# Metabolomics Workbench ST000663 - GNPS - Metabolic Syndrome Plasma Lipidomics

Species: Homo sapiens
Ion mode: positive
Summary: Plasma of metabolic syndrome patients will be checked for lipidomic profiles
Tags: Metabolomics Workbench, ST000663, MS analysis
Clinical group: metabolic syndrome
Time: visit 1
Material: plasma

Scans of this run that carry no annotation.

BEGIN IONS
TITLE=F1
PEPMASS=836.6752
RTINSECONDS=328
778.540 100
165.090 25
429.375 24
184.074 15
836.687 9
651.532 8
833.922 5
818.617 4
446.409 4
776.476 4
777.473 3
494.488 3
778.688 2
696.588 2
205.119 2
650.514 1
500.252 1
207.136 1
END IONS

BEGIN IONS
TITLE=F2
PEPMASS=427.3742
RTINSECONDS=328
427.369 100
315.254 55
227.177 33
185.124 30
222.896 26
171.117 17
222.790 13
203.123 13
185.118 12
165.098 11
279.004 7
213.130 6
139.119 5
END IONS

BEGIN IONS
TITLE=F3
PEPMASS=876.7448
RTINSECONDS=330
876.745 100
429.373 49
165.091 40
431.354 25
430.253 23
429.242 14
599.500 11
816.493 11
184.073 6
859.553 6
775.558 5
775.581 5
577.519 4
432.359 3
603.526 3
858.615 3
653.461 3
433.363 2
END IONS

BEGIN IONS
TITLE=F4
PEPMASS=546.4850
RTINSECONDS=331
546.479 100
100.113 73
510.353 48
427.319 29
528.344 16
END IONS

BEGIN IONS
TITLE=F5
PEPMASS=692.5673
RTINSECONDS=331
692.565 100
184.073 40
185.075 12
186.078 9
636.502 2
674.566 1
187.081 1
86.096 1
124.999 1
END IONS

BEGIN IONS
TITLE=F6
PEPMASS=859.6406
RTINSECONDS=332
413.265 100
469.367 16
184.072 7
799.541 2
469.325 2
777.524 2
856.907 2
842.459 2
301.139 1
411.948 1
625.517 1
END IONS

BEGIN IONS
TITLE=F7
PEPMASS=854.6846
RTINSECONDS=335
391.285 100
429.374 29
149.023 17
279.161 9
854.683 7
167.034 6
810.494 6
408.315 5
261.150 4
447.384 3
184.075 3
447.345 3
113.133 2
464.410 2
794.471 2
836.609 1
165.092 1
591.409 1
END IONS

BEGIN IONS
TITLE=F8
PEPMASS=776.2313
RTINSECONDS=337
776.232 100
371.102 42
355.070 38
730.538 28
445.118 25
429.093 19
281.052 15
184.074 14
503.105 14
741.188 12
341.020 10
297.083 6
223.063 6
754.536 6
266.998 5
389.109 3
299.062 3
359.027 3
END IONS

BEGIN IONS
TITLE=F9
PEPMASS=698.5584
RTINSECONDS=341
680.540 100
518.488 56
262.252 33
500.492 27
698.556 22
681.435 18
536.504 8
256.259 5
280.264 4
250.253 3
END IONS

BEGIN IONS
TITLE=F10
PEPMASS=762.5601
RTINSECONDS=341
762.556 100
621.486 19
184.074 13
573.487 3
703.483 3
579.494 3
756.536 2
704.515 1
449.275 1
727.529 1
756.576 1
704.577 1
760.111 1
310.307 1
311.308 1
END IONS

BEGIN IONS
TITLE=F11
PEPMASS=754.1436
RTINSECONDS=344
184.074 100
86.103 4
END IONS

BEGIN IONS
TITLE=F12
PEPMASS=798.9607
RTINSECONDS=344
391.284 100
184.073 61
149.024 25
279.162 22
615.495 18
781.558 14
483.365 14
613.525 13
738.545 11
781.531 9
738.582 9
613.541 8
595.456 8
167.033 7
756.554 6
END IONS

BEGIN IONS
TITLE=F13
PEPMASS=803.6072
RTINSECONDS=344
219.175 100
220.178 82
786.534 29
221.181 19
730.469 5
203.143 2
744.462 2
785.529 2
620.477 1
204.147 1
729.462 1
END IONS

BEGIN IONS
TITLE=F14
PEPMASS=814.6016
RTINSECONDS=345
756.555 100
814.602 18
184.074 15
780.548 2
631.480 1
END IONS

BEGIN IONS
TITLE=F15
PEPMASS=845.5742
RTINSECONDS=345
845.583 100
758.553 35
741.525 27
785.565 27
184.074 27
757.554 17
830.551 10
830.577 9
503.307 9
758.584 8
785.595 6
59.062 4
476.330 3
59.067 2
503.279 2
END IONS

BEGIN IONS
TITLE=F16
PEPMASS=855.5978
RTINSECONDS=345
578.523 100
184.073 35
577.523 24
838.550 11
795.497 11
838.592 3
185.075 3
476.315 3
756.568 2
601.305 2
578.962 2
575.287 2
574.481 2
503.327 2
576.677 2
574.503 2
END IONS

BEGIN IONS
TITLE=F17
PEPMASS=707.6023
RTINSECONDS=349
184.073 100
186.078 58
185.076 50
187.081 14
703.572 4
689.583 3
125.000 2
705.324 2
188.081 2
END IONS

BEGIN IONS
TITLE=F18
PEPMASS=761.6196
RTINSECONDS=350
703.573 100
184.073 27
761.622 9
632.920 1
END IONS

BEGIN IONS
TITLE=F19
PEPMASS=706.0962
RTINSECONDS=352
184.073 100
185.076 31
186.078 14
125.000 4
687.566 3
703.323 2
86.098 2
END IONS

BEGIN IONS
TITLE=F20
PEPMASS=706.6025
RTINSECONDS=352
184.073 100
185.076 28
186.078 21
187.080 3
125.000 3
688.568 2
86.097 2
704.320 1
END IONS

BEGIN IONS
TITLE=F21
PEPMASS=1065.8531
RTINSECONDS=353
703.575 100
725.548 67
1065.844 54
184.073 19
666.480 12
542.488 11
714.558 5
704.571 4
782.577 3
780.548 2
703.635 2
781.554 1
END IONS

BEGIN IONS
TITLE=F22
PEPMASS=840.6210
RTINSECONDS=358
782.567 100
840.612 20
184.073 15
END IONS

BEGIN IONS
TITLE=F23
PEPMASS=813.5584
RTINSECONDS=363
813.548 100
628.537 89
627.534 12
341.306 5
342.307 4
630.514 2
184.074 1
478.331 1
754.514 1
375.273 1
END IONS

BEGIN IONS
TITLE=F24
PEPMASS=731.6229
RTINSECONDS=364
184.073 100
185.075 29
186.078 12
713.580 4
124.999 2
729.252 2
86.097 2
END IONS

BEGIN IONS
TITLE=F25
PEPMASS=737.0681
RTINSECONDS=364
737.062 100
184.074 32
185.077 13
186.077 10
707.020 9
523.524 7
522.531 5
553.526 4
528.510 4
707.535 3
546.533 3
522.507 2
END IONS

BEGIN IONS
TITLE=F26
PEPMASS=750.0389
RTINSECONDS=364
750.049 100
184.072 21
478.319 12
86.095 5
END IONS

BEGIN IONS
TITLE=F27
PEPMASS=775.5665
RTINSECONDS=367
684.466 100
550.339 87
184.074 69
623.504 32
603.523 31
173.134 11
END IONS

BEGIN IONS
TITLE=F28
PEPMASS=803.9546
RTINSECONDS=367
783.572 100
184.073 95
782.565 77
413.264 19
185.076 12
603.541 5
758.568 4
745.579 3
219.174 3
124.998 2
185.095 2
86.094 2
783.621 1
END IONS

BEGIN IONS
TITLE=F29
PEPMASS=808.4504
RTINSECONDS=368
184.073 100
185.076 20
186.077 6
125.000 4
805.987 3
806.575 2
END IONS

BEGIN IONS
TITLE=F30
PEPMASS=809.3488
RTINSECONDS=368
184.073 100
185.076 24
806.571 13
794.568 11
186.078 9
125.001 5
86.097 2
END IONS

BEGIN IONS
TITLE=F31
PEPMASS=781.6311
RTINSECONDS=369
184.074 100
722.481 33
598.492 22
758.561 18
185.078 10
576.503 9
597.481 8
755.534 6
758.590 5
653.435 5
125.000 5
779.051 4
733.562 4
697.482 4
721.472 4
598.468 4
502.314 4
526.333 4
END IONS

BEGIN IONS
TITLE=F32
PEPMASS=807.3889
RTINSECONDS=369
184.074 100
185.077 8
125.000 4
804.980 2
86.098 2
END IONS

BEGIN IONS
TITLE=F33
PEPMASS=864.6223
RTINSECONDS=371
806.568 100
864.623 12
184.074 11
540.541 10
804.521 4
522.520 3
804.574 3
630.546 3
526.336 2
628.546 2
679.560 2
608.320 1
END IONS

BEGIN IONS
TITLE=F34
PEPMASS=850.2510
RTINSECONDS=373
850.248 100
355.071 60
371.102 42
429.089 26
445.120 23
815.203 14
281.050 14
503.110 14
815.229 14
341.017 13
577.114 12
184.068 6
519.133 6
223.061 5
415.033 5
267.001 4
285.010 4
299.067 3
END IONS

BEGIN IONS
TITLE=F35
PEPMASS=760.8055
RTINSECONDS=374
184.073 100
185.076 56
186.077 31
758.132 13
125.000 7
86.098 3
497.342 2
498.345 2
577.507 1
END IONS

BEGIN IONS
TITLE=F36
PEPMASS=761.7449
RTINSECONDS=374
184.073 100
185.076 45
186.077 33
759.136 6
187.080 5
124.999 3
END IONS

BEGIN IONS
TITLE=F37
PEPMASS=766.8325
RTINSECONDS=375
758.566 100
625.507 78
184.072 42
624.509 13
581.541 12
623.503 6
580.536 3
579.538 2
124.999 1
END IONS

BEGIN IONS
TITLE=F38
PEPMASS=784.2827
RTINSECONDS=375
184.073 100
185.076 16
125.000 4
86.098 2
781.051 2
186.078 1
END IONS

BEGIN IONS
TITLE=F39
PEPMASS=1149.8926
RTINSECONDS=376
758.568 100
782.569 49
759.572 49
783.571 27
184.073 11
760.571 2
END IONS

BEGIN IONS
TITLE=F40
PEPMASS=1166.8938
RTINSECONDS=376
758.567 100
782.566 53
759.570 49
783.570 27
184.073 6
760.575 2
END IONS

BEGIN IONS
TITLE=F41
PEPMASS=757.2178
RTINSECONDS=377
184.073 100
185.080 5
125.000 5
502.328 2
86.096 1
END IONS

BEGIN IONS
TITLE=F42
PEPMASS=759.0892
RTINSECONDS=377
184.073 100
125.000 13
756.132 8
86.098 5
184.962 5
496.337 4
166.062 2
185.073 2
575.498 2
502.328 2
184.849 2
478.328 1
185.168 1
60.083 1
END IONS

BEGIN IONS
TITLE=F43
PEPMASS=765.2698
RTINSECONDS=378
623.502 100
624.505 46
579.534 42
580.538 13
623.558 2
354.276 1
624.814 1
758.567 1
758.586 1
END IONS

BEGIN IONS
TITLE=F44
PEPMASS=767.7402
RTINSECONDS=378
758.567 100
759.570 91
184.073 31
626.511 3
185.075 3
760.574 1
END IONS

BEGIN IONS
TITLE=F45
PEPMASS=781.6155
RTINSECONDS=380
781.615 100
184.073 88
759.570 78
760.574 56
758.568 43
722.486 16
761.577 15
598.486 11
185.076 8
579.533 4
597.486 3
576.504 3
764.544 3
125.000 2
186.078 2
721.484 2
146.981 2
763.610 1
END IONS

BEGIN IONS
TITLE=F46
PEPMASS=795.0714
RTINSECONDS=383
786.590 100
785.589 94
787.595 54
184.073 46
784.582 38
185.078 9
788.608 7
186.079 5
782.586 3
125.002 2
780.525 2
625.518 2
653.540 2
759.565 1
783.565 1
771.496 1
790.591 1
782.543 1
END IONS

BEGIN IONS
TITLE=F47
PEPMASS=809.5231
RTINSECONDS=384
184.074 100
185.076 13
806.990 4
125.000 3
END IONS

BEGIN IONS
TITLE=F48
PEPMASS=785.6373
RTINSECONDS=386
184.073 100
185.076 38
783.066 14
125.000 7
86.098 3
602.520 2
497.340 1
496.336 1
END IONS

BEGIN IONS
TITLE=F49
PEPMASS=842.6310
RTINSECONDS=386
784.584 100
842.626 24
184.073 16
834.580 1
END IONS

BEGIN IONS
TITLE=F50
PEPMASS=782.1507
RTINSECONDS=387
184.073 100
760.573 16
759.567 12
761.576 9
780.029 7
772.587 7
758.565 7
759.592 6
185.077 3
773.584 3
758.598 3
773.612 2
598.481 2
END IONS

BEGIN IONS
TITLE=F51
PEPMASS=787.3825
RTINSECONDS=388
184.073 100
784.581 72
772.584 69
185.076 27
186.078 11
125.000 4
785.592 3
86.097 2
784.053 2
785.071 1
773.589 1
END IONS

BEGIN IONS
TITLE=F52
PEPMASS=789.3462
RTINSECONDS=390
184.072 100
786.588 56
787.596 55
785.591 52
775.593 51
774.588 48
773.590 42
784.588 37
185.074 32
759.565 21
186.076 21
767.574 19
729.472 18
734.564 15
776.613 14
731.615 13
735.563 13
758.579 12
END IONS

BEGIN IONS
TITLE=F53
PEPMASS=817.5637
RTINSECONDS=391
184.073 100
808.586 72
809.586 40
185.075 11
632.566 7
676.536 6
759.568 5
758.571 3
END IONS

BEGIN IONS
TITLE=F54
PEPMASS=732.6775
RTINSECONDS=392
184.073 100
185.076 29
714.597 7
125.000 4
730.256 3
86.097 2
END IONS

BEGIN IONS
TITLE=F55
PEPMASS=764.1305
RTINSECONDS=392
184.073 100
601.504 63
579.522 53
742.575 30
736.580 30
743.554 24
733.607 24
581.494 21
754.598 18
734.565 18
705.494 17
502.327 15
579.553 11
743.581 6
742.553 6
735.594 6
END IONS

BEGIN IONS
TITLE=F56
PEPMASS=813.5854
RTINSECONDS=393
184.073 100
185.075 46
628.531 26
186.078 25
753.590 18
796.590 11
797.575 11
798.591 8
811.578 7
810.979 7
784.586 6
811.628 6
810.591 5
627.512 5
694.507 4
811.609 4
808.580 4
END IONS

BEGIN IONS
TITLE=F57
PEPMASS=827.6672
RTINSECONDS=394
769.588 100
184.072 46
768.576 7
810.620 7
768.602 6
463.324 6
768.530 5
809.648 4
810.583 4
186.080 2
219.178 2
END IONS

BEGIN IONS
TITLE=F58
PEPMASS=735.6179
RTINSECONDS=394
184.073 100
185.076 25
125.000 4
733.213 4
86.097 2
497.344 1
END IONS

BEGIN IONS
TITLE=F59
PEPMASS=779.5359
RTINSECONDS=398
184.072 100
638.514 88
504.344 82
760.590 76
478.328 74
772.579 65
768.581 64
762.593 53
761.597 47
651.435 44
577.515 33
739.452 28
761.571 21
720.513 18
734.552 16
773.566 14
185.081 14
577.541 13
END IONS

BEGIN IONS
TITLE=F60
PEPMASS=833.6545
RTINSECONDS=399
833.647 100
184.073 42
760.590 10
650.511 7
774.515 7
774.490 4
628.549 3
760.550 2
185.079 2
649.527 2
815.649 2
830.894 2
773.552 1
746.571 1
734.573 1
650.553 1
822.595 1
END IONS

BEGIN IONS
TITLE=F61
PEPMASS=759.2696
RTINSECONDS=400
184.073 100
185.076 14
124.999 4
740.612 3
86.098 2
756.204 1
END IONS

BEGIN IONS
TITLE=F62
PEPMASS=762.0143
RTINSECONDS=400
184.073 100
185.076 36
759.141 12
125.000 11
184.962 5
86.098 4
497.343 3
496.338 2
184.850 2
578.518 2
166.062 2
505.348 1
479.331 1
END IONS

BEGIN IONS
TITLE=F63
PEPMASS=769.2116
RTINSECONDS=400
760.583 100
184.073 31
761.584 4
END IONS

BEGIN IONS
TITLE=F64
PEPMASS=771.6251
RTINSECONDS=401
184.073 100
760.585 56
762.593 24
761.585 22
763.593 20
185.076 16
764.600 10
599.504 9
723.494 9
186.075 5
577.511 5
765.603 4
764.570 3
509.380 3
630.541 3
146.983 2
504.346 2
124.999 2
END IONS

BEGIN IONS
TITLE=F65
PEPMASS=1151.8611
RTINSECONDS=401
760.585 100
761.588 84
782.566 78
1151.861 64
783.567 33
184.073 10
723.498 5
784.559 4
757.625 4
745.597 4
762.586 3
504.345 3
762.614 2
781.615 2
783.639 2
723.475 2
762.566 2
599.508 2
END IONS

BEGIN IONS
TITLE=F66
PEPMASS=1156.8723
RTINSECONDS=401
760.585 100
757.619 17
761.581 16
758.621 15
184.072 7
792.585 5
758.563 5
793.593 4
759.567 4
762.583 3
794.597 3
759.629 3
1156.868 1
END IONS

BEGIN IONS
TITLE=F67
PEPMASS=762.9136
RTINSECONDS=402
184.073 100
185.076 56
186.078 31
760.142 13
125.000 7
86.098 3
497.342 2
498.345 2
579.523 1
END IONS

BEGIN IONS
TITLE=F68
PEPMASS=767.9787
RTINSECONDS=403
184.072 100
626.519 60
760.578 57
757.620 46
185.075 11
758.559 5
708.518 5
125.001 4
625.525 3
584.514 3
758.601 3
582.539 2
527.320 2
526.329 2
757.665 2
480.358 2
761.578 2
578.529 2
END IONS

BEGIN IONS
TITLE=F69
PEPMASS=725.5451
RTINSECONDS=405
362.277 100
361.274 85
364.261 57
584.511 54
365.264 45
485.289 10
583.510 6
707.524 6
484.283 6
203.179 6
279.267 6
266.284 6
267.289 5
280.271 5
269.225 4
439.300 3
204.182 3
438.300 3
END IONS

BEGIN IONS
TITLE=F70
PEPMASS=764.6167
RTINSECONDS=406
579.532 100
184.073 54
186.077 27
185.075 24
187.081 7
760.581 5
623.511 4
761.587 3
END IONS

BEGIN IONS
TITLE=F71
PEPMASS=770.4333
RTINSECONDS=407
761.583 100
184.073 58
760.581 54
762.587 54
185.076 5
125.000 2
END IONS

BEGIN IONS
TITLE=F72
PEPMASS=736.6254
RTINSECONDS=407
736.621 100
184.073 47
185.080 18
186.078 7
125.001 5
184.120 3
179.000 2
595.531 2
END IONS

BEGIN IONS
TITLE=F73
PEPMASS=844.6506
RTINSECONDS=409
786.596 100
184.073 20
810.591 2
834.617 2
811.612 2
811.585 1
834.582 1
841.903 1
END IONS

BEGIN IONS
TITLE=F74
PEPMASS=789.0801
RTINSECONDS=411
184.073 100
185.076 32
186.077 12
124.999 5
786.079 3
86.097 2
END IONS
